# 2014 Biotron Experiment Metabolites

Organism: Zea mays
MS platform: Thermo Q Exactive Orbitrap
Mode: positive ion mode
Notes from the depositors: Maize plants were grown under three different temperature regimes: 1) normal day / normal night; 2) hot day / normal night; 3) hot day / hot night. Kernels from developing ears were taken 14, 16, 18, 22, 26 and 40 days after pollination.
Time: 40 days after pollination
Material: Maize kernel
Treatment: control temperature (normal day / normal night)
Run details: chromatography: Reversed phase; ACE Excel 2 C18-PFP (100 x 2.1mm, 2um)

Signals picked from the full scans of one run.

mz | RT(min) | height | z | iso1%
476.1623 | 0.88 | 1.0e6 | - | -
490.1779 | 0.88 | 1.0e6 | 1 | 24
707.2239 | 0.88 | 1.0e6 | 1 | 29
614.1812 | 0.88 | 9.8e5 | - | -
302.1445 | 0.88 | 8.0e5 | 1 | 12
475.1781 | 0.88 | 7.4e5 | 1 | 15
117.0551 | 0.88 | 7.1e5 | - | -
432.1717 | 0.88 | 4.6e5 | - | -
186.0764 | 0.88 | 3.9e5 | - | -
123.5947 | 0.88 | 3.8e5 | - | -
505.1773 | 0.88 | 3.8e5 | - | -
684.2551 | 0.88 | 3.6e5 | - | -
476.1972 | 0.88 | 3.6e5 | - | -
704.7156 | 0.88 | 3.5e5 | - | -
549.0934 | 0.88 | 2.6e5 | - | -
332.1551 | 0.88 | 2.6e5 | - | -
462.1822 | 0.88 | 2.5e5 | - | -
448.1664 | 0.88 | 2.4e5 | - | -
667.2286 | 0.88 | 2.3e5 | - | -
277.0920 | 0.88 | 2.3e5 | - | -
875.2726 | 0.88 | 2.2e5 | - | -
279.0476 | 0.88 | 2.2e5 | - | -
622.1694 | 0.88 | 2.1e5 | - | -
652.2299 | 0.88 | 1.8e5 | - | -
638.2128 | 0.88 | 1.7e5 | - | -
702.2689 | 0.88 | 1.7e5 | - | -
695.7116 | 0.88 | 1.7e5 | - | -
101.0240 | 0.88 | 1.6e5 | - | -
542.1428 | 0.88 | 1.6e5 | - | -
637.2299 | 0.88 | 1.5e5 | - | -
220.0818 | 0.88 | 1.3e5 | - | -
399.1443 | 0.88 | 1.3e5 | - | -
83.0499 | 0.88 | 1.3e5 | - | -
280.1026 | 0.88 | 1.2e5 | - | -
323.0740 | 0.88 | 1.1e5 | - | -
368.1133 | 0.88 | 1.1e5 | - | -
866.2652 | 0.88 | 9.8e4 | - | -
169.0497 | 0.88 | 8.5e4 | - | -
235.1292 | 0.89 | 1.0e6 | - | -
161.0924 | 0.89 | 8.3e5 | - | -
